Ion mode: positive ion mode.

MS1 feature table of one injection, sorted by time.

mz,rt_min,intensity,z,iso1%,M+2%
536.3379,7.41,6.6e4,1,34,-
419.3547,7.41,4.2e4,-,-,-
439.2929,7.41,3.3e4,1,40,56
369.3397,7.41,3.2e4,-,-,-
963.6468,7.41,2.8e4,-,-,-
532.3797,7.41,2.6e4,-,-,-
641.5501,7.44,1.2e5,1,43,-
285.2440,7.44,9.2e4,-,-,-
403.3598,7.44,4.7e4,1,40,29
411.3277,7.44,4.2e4,1,31,-
579.5015,7.44,3.3e4,-,-,-
430.3903,7.44,3.2e4,-,-,-
455.2706,7.47,1.7e5,1,26,-
364.3455,7.47,7.0e4,1,27,-
421.3699,7.47,6.5e4,-,-,-
462.3146,7.47,5.8e4,1,30,-
508.3428,7.47,5.2e4,-,-,-
345.3282,7.47,3.0e4,-,-,-
363.3387,7.47,3.0e4,-,-,-
733.4927,7.47,3.0e4,-,-,-
397.3489,7.47,2.8e4,-,-,-
321.2119,7.47,2.6e4,-,-,-
272.2977,7.47,2.4e4,-,-,-
605.4739,7.50,5.1e4,-,-,-
312.3277,7.50,4.8e4,-,-,-
525.3427,7.50,4.2e4,1,31,-
599.4743,7.50,2.7e4,-,-,-
425.3437,7.50,2.5e4,-,-,-
805.4548,7.53,9.0e4,1,50,-
597.4359,7.53,7.4e4,1,41,-
159.0335,7.53,5.1e4,-,-,-
481.2179,7.53,4.0e4,-,-,-
490.3921,7.53,3.9e4,-,-,-
629.4683,7.53,3.9e4,1,61,-
200.0603,7.53,3.1e4,-,-,-
298.3121,7.53,2.9e4,-,-,-
619.4525,7.53,2.6e4,-,-,-
603.4483,7.53,2.6e4,-,-,-
651.5339,7.53,2.5e4,-,-,-
627.4619,7.53,2.4e4,-,-,-
604.4971,7.53,2.4e4,-,-,-
381.3525,7.53,2.4e4,-,-,-
765.4617,7.56,1.8e5,1,50,17
508.3790,7.56,1.6e5,1,32,-
361.3122,7.56,1.2e5,1,32,-
423.3687,7.56,5.2e4,-,-,-
465.3961,7.56,5.0e4,-,-,-
841.5261,7.56,4.8e4,1,58,-
575.4817,7.56,3.7e4,-,-,-
1017.5756,7.56,2.9e4,-,-,-
480.3841,7.56,2.9e4,-,-,-
624.5032,7.56,2.8e4,-,-,-
277.2177,7.56,2.8e4,-,-,-
625.5046,7.56,2.3e4,-,-,-
942.4478,7.59,1.6e5,1,61,-
510.3943,7.59,1.4e5,1,32,-
441.3958,7.59,1.0e5,1,35,14
483.3621,7.59,9.8e4,1,32,-
425.3073,7.59,7.8e4,1,44,-
983.4748,7.59,7.5e4,1,67,-
409.3124,7.59,7.5e4,1,33,-
581.4590,7.59,6.5e4,1,42,-
428.3894,7.59,3.5e4,-,-,-
167.0709,7.59,3.5e4,-,-,-
593.4747,7.59,2.9e4,-,-,-
427.3210,7.59,2.4e4,-,-,-
804.5433,7.59,2.4e4,-,-,-
717.3576,7.62,1.8e5,1,51,15
538.3900,7.62,1.0e5,1,33,-
949.7865,7.62,2.8e4,-,-,-
565.2618,7.62,2.4e4,-,-,-
387.3281,7.65,1.1e5,1,29,-
411.3645,7.65,7.9e4,1,33,-
448.3812,7.65,6.1e4,1,36,-
425.3802,7.65,5.3e4,1,39,-
629.4063,7.65,5.0e4,1,42,-
665.4800,7.65,2.5e4,1,61,-
395.3175,7.67,9.4e4,1,26,-
373.3332,7.67,8.5e4,-,-,-
358.3337,7.67,7.5e4,-,-,-
450.3370,7.67,7.2e4,1,32,-
249.2590,7.67,6.7e4,-,-,-
413.3437,7.67,4.3e4,1,33,-
568.3642,7.67,3.9e4,-,-,-
496.3426,7.67,3.7e4,-,-,-
550.3536,7.67,3.2e4,-,-,-
637.5218,7.67,3.2e4,1,45,-
279.2333,7.70,1.6e5,1,21,-
407.3695,7.70,1.4e5,1,33,-
492.3478,7.70,6.0e4,1,32,-
441.3753,7.70,5.0e4,1,44,-
655.5322,7.70,2.4e4,1,67,-
310.3121,7.73,1.8e5,1,24,-
604.4009,7.73,7.7e4,1,39,-
293.2492,7.73,7.4e4,-,-,-
456.4078,7.73,7.1e4,-,-,-
631.4960,7.73,6.5e4,1,44,-
261.2227,7.73,6.0e4,-,-,-
311.2598,7.73,6.0e4,-,-,-
216.0643,7.73,5.5e4,-,-,-
607.4816,7.73,5.1e4,1,50,-
395.3683,7.73,4.9e4,1,35,-
576.5030,7.73,4.5e4,-,-,-
243.2120,7.73,4.3e4,-,-,-
800.5841,7.73,4.3e4,1,61,-
559.4034,7.73,3.2e4,1,52,-
630.5122,7.73,2.6e4,-,-,-
621.4885,7.73,2.4e4,-,-,-
644.4776,7.73,2.3e4,-,-,-
409.3827,7.73,2.3e4,-,-,-
568.4308,7.76,5.2e4,-,-,-
583.4744,7.76,4.2e4,-,-,-
84.0808,7.76,3.6e4,-,-,-
476.3704,7.76,3.1e4,-,-,-
611.5277,7.76,3.1e4,-,-,-
574.4904,7.76,2.8e4,-,-,-
639.5043,7.76,2.6e4,-,-,-
578.5156,7.76,2.6e4,-,-,-
553.4859,7.76,2.4e4,-,-,-
681.5146,7.76,2.3e4,-,-,-
788.3952,7.79,1.7e5,1,53,-
747.3684,7.79,9.5e4,1,51,-
482.4230,7.79,8.2e4,1,35,-
730.3418,7.79,5.2e4,1,51,-
596.5281,7.79,4.1e4,-,-,-
569.4400,7.79,3.9e4,-,-,-
455.3080,7.79,3.0e4,-,-,-
609.4931,7.79,3.0e4,-,-,-
395.2862,7.79,2.6e4,-,-,-
690.5154,7.79,2.5e4,-,-,-
565.4677,7.79,2.4e4,1,55,-
677.4932,7.79,2.4e4,-,-,-
601.4863,7.79,2.3e4,-,-,-
561.4182,7.82,1.5e5,1,42,-
354.3389,7.82,8.7e4,1,32,-
563.4671,7.82,3.8e4,-,-,-
480.2806,7.82,3.8e4,-,-,-
579.5044,7.82,3.4e4,1,42,-
633.5111,7.82,3.1e4,-,-,-
587.4685,7.82,2.8e4,-,-,-
655.4928,7.82,2.7e4,-,-,-
552.5003,7.82,2.4e4,-,-,-
637.4876,7.82,2.4e4,-,-,-
485.3814,7.82,2.3e4,-,-,-
385.3477,7.85,6.9e4,-,-,-
422.3654,7.85,6.9e4,-,-,-
527.3588,7.85,2.6e4,-,-,-
763.2945,7.87,8.7e4,1,50,-
821.4276,7.87,5.3e4,-,-,-
383.3694,7.87,3.5e4,-,-,-
551.4294,7.87,2.6e4,-,-,-
697.5402,7.87,2.3e4,-,-,-
357.2808,7.90,1.4e5,1,27,-
397.3702,7.90,1.2e5,1,29,-
645.4763,7.90,7.6e4,-,-,-
480.3483,7.90,5.3e4,1,33,-
372.3493,7.90,4.8e4,-,-,-
477.3369,7.90,4.3e4,1,36,-
620.3277,7.90,3.6e4,-,-,-
604.3610,7.90,3.4e4,-,-,-
603.4298,7.90,3.3e4,-,-,-
534.3959,7.90,2.6e4,-,-,-
578.4215,7.93,1.6e5,1,37,10
688.5550,7.93,1.2e5,1,50,21
423.3282,7.93,1.2e5,1,35,-
448.3834,7.93,1.0e5,-,-,-
553.4655,7.93,3.2e4,-,-,-
482.3635,7.93,2.5e4,-,-,-
165.0917,7.93,2.5e4,-,-,-
571.4754,7.96,1.5e5,1,42,-
391.2866,7.96,1.4e5,1,28,-
589.4863,7.96,1.2e5,1,42,-
447.3860,7.96,9.2e4,-,-,-
833.4865,7.96,8.5e4,1,51,-
510.3600,7.96,7.5e4,1,32,-
811.5040,7.96,5.1e4,1,58,-
647.5382,7.96,4.6e4,1,54,-
539.4493,7.96,4.3e4,1,44,-
632.5285,7.96,4.1e4,-,-,-
611.4692,7.96,3.8e4,1,55,-
279.1607,7.96,3.7e4,-,-,-
167.0344,7.96,3.6e4,-,-,-
679.5074,7.96,2.5e4,-,-,-
791.5742,7.96,2.4e4,1,79,-
889.5043,7.99,1.4e5,1,52,17
869.5573,7.99,9.2e4,1,61,29
907.5154,7.99,9.2e4,1,49,20
871.4939,7.99,6.7e4,1,49,-
947.5064,7.99,5.4e4,1,50,-
386.3464,7.99,4.4e4,-,-,-
469.3920,7.99,4.0e4,1,41,-
473.2692,7.99,3.7e4,-,-,-
925.5271,7.99,3.5e4,1,56,-
963.4737,7.99,3.4e4,-,-,-
383.3326,7.99,3.0e4,-,-,-
575.5045,7.99,2.8e4,-,-,-
521.4374,7.99,2.5e4,1,52,-
588.5017,7.99,2.4e4,-,-,-
665.5176,7.99,2.4e4,-,-,-
692.5218,7.99,2.3e4,-,-,-
336.3281,8.02,6.6e4,-,-,-
536.3803,8.02,3.5e4,-,-,-
803.4881,8.02,3.2e4,1,59,-
663.5100,8.02,3.2e4,1,67,-
615.5018,8.02,3.0e4,-,-,-
799.6238,8.02,2.8e4,-,-,-
399.3651,8.02,2.6e4,-,-,-
381.3530,8.02,2.5e4,-,-,-
553.2357,8.02,2.3e4,-,-,-
687.5215,8.02,2.3e4,-,-,-
463.3808,8.04,4.5e4,1,40,-
992.7454,8.04,3.4e4,-,-,-
461.3654,8.04,3.0e4,-,-,-
723.5576,8.04,2.7e4,-,-,-
509.4203,8.04,2.5e4,1,46,-
337.3273,8.04,2.5e4,-,-,-
788.5475,8.04,2.3e4,1,81,-
591.5000,8.07,7.8e4,1,49,-
510.3724,8.07,6.5e4,-,-,-
693.5129,8.07,5.8e4,1,47,-
511.4767,8.07,4.5e4,-,-,-
606.4883,8.07,4.4e4,-,-,-
385.3482,8.07,3.7e4,-,-,-
636.5023,8.07,3.4e4,-,-,-
828.5443,8.07,2.9e4,-,-,-
649.4965,8.07,2.8e4,-,-,-
623.4899,8.07,2.7e4,-,-,-
639.5173,8.07,2.5e4,-,-,-
519.3701,8.07,2.4e4,-,-,-
570.4870,8.07,2.3e4,-,-,-
142.0268,8.10,1.5e5,-,-,-
561.4905,8.10,1.4e5,1,40,-
604.4008,8.10,1.4e5,1,38,-
657.4377,8.10,1.3e5,1,43,15
536.4102,8.10,9.0e4,1,40,-
358.3701,8.10,6.4e4,-,-,-
397.3487,8.10,4.7e4,1,33,-
1109.3541,8.10,4.4e4,3,107,-
295.2649,8.10,3.9e4,-,-,-
263.2382,8.10,3.6e4,-,-,-
393.3535,8.10,3.4e4,-,-,-
721.5472,8.10,3.3e4,1,67,-
305.1835,8.10,3.2e4,-,-,-
637.5012,8.10,3.1e4,-,-,-
137.0602,8.10,2.9e4,-,-,-
399.3271,8.10,2.8e4,-,-,-
592.4698,8.10,2.7e4,-,-,-
635.4613,8.10,2.7e4,-,-,-
578.3849,8.13,1.6e5,1,33,-
543.4801,8.13,6.6e4,1,41,-
275.1728,8.13,6.6e4,-,-,-
405.3749,8.13,6.3e4,-,-,-
566.4215,8.13,4.8e4,1,52,-
691.5420,8.13,3.8e4,1,61,-
1080.3431,8.13,3.4e4,3,111,-
406.3776,8.13,3.2e4,-,-,-
261.1570,8.13,3.0e4,-,-,-
510.4910,8.16,1.8e5,-,-,-
492.3743,8.16,6.5e4,1,37,-
587.4348,8.16,6.3e4,-,-,-
664.5524,8.16,6.1e4,-,-,-
770.5233,8.16,5.3e4,1,54,-
817.5046,8.16,4.6e4,1,57,-
842.4424,8.16,4.3e4,1,56,-
816.4267,8.16,4.2e4,-,-,-
564.4419,8.16,4.0e4,-,-,-
556.4600,8.16,3.5e4,-,-,-
775.3996,8.16,3.4e4,-,-,-
705.5455,8.16,3.3e4,1,66,-
234.1462,8.16,3.0e4,-,-,-
419.3550,8.16,2.3e4,-,-,-
478.3686,8.19,1.6e5,1,31,-
905.4635,8.19,1.2e5,1,64,22
1196.5433,8.19,9.0e4,1,77,-
413.3802,8.19,7.5e4,1,35,-
635.5261,8.19,4.8e4,-,-,-
248.1618,8.19,3.8e4,-,-,-
780.5588,8.19,2.7e4,-,-,-
719.5662,8.19,2.4e4,-,-,-
312.3278,8.22,1.9e5,1,24,-
216.0643,8.22,1.3e5,-,-,-
218.1511,8.22,7.2e4,-,-,-
634.5182,8.22,7.2e4,-,-,-
520.3791,8.22,6.2e4,1,40,-
198.0535,8.22,5.4e4,-,-,-
355.2652,8.22,5.0e4,1,27,-
512.3893,8.22,4.9e4,1,39,-
535.4511,8.22,4.4e4,-,-,-
229.1559,8.22,4.0e4,-,-,-
834.5712,8.22,3.8e4,1,65,-
574.4752,8.22,3.6e4,-,-,-
651.5243,8.22,3.1e4,-,-,-
836.5823,8.22,3.0e4,-,-,-
677.5259,8.22,3.0e4,-,-,-
423.3202,8.22,2.8e4,-,-,-
524.3818,8.22,2.8e4,-,-,-
204.1353,8.22,2.8e4,-,-,-
815.5689,8.22,2.8e4,-,-,-
632.4995,8.22,2.7e4,-,-,-
814.5587,8.22,2.6e4,-,-,-
483.3398,8.22,2.5e4,-,-,-
666.5331,8.22,2.5e4,-,-,-
497.4396,8.22,2.4e4,-,-,-
494.4205,8.22,2.3e4,-,-,-
822.5707,8.22,2.3e4,1,82,-
781.5632,8.22,2.3e4,-,-,-
855.5613,8.22,2.3e4,-,-,-
690.5702,8.24,7.2e4,-,-,-
484.4391,8.24,6.5e4,-,-,-
691.5684,8.24,6.3e4,-,-,-
593.4595,8.24,3.4e4,-,-,-
657.5107,8.24,3.2e4,-,-,-
603.5023,8.24,3.2e4,1,44,-
536.4516,8.24,3.0e4,-,-,-
551.4699,8.24,2.9e4,-,-,-
695.5270,8.24,2.8e4,1,69,-
618.5193,8.24,2.6e4,-,-,-
659.5288,8.24,2.6e4,-,-,-
586.4825,8.24,2.5e4,-,-,-
816.5798,8.24,2.5e4,1,65,-
648.5335,8.24,2.4e4,-,-,-
807.5886,8.24,2.3e4,-,-,-
523.4545,8.24,2.3e4,-,-,-
750.5651,8.24,2.3e4,-,-,-
510.4550,8.27,4.9e4,-,-,-
562.5213,8.27,4.7e4,-,-,-
671.4535,8.27,3.6e4,1,67,-
692.5306,8.27,3.3e4,-,-,-
623.5005,8.27,3.2e4,-,-,-
763.5663,8.27,3.2e4,1,69,-
356.3561,8.27,3.1e4,-,-,-
491.3451,8.27,3.1e4,-,-,-
756.5583,8.27,3.0e4,-,-,-
665.5306,8.27,2.7e4,-,-,-
602.5168,8.27,2.6e4,-,-,-
631.4604,8.30,1.1e5,1,58,-
598.3872,8.30,9.3e4,1,40,-
603.2754,8.30,6.1e4,-,-,-
554.5176,8.30,5.9e4,1,40,-
267.1758,8.30,3.9e4,-,-,-
255.1029,8.30,3.7e4,-,-,-
408.3966,8.30,3.5e4,-,-,-
707.5422,8.30,3.4e4,-,-,-
963.8027,8.30,3.2e4,-,-,-
570.4716,8.30,3.0e4,-,-,-
861.5175,8.33,1.2e5,-,-,-
971.4528,8.33,1.0e5,1,70,26
897.5884,8.33,9.7e4,1,59,25
839.5350,8.33,7.2e4,1,54,-
504.4078,8.33,3.8e4,1,46,-
567.5008,8.33,3.7e4,-,-,-
807.5138,8.33,3.5e4,1,65,-
367.3363,8.33,3.4e4,-,-,-
382.3700,8.33,3.1e4,-,-,-
629.4799,8.33,2.5e4,-,-,-
810.5684,8.33,2.4e4,-,-,-
522.4917,8.33,2.4e4,-,-,-
476.3794,8.36,8.3e4,1,35,-
806.5202,8.36,4.6e4,-,-,-
526.4046,8.36,3.8e4,1,53,-
734.5403,8.36,2.5e4,-,-,-
321.3169,8.38,1.8e5,1,22,-
592.4005,8.38,1.7e5,1,36,10
588.4425,8.38,1.4e5,-,-,-
338.4194,8.38,1.2e5,-,-,-
425.4008,8.38,9.3e4,1,40,-
338.2850,8.38,6.3e4,-,-,-
303.3065,8.38,5.7e4,-,-,-
562.4264,8.38,5.5e4,-,-,-
593.5163,8.38,5.2e4,-,-,-
542.5174,8.38,5.1e4,1,38,-
506.4959,8.38,4.6e4,1,40,-
860.5871,8.38,4.0e4,1,82,-
477.4221,8.38,3.7e4,-,-,-
616.5324,8.38,3.4e4,-,-,-
104.1072,8.38,3.0e4,-,-,-
569.4599,8.38,2.7e4,-,-,-
505.3678,8.38,2.6e4,-,-,-
552.4415,8.38,2.6e4,-,-,-
297.2464,8.38,2.3e4,-,-,-
604.4641,8.41,1.1e5,1,42,-
606.5211,8.41,6.8e4,1,39,-
476.4132,8.41,6.1e4,-,-,-
369.3529,8.41,6.0e4,-,-,-
606.5530,8.41,4.9e4,-,-,-
1042.4906,8.41,3.9e4,-,-,-
586.4538,8.41,3.4e4,-,-,-
526.4495,8.41,3.1e4,-,-,-
508.3798,8.41,3.1e4,-,-,-
791.5151,8.41,2.8e4,1,79,-
841.5081,8.41,2.8e4,1,64,-
411.3265,8.41,2.4e4,-,-,-
520.3792,8.44,1.4e5,1,33,-
497.4235,8.44,7.2e4,1,44,-
595.4729,8.44,6.4e4,1,53,-
545.4955,8.44,5.1e4,1,43,-
582.5487,8.44,4.0e4,-,-,-
510.3953,8.44,3.8e4,-,-,-
984.4375,8.44,3.5e4,-,-,-
1001.4635,8.44,3.3e4,-,-,-
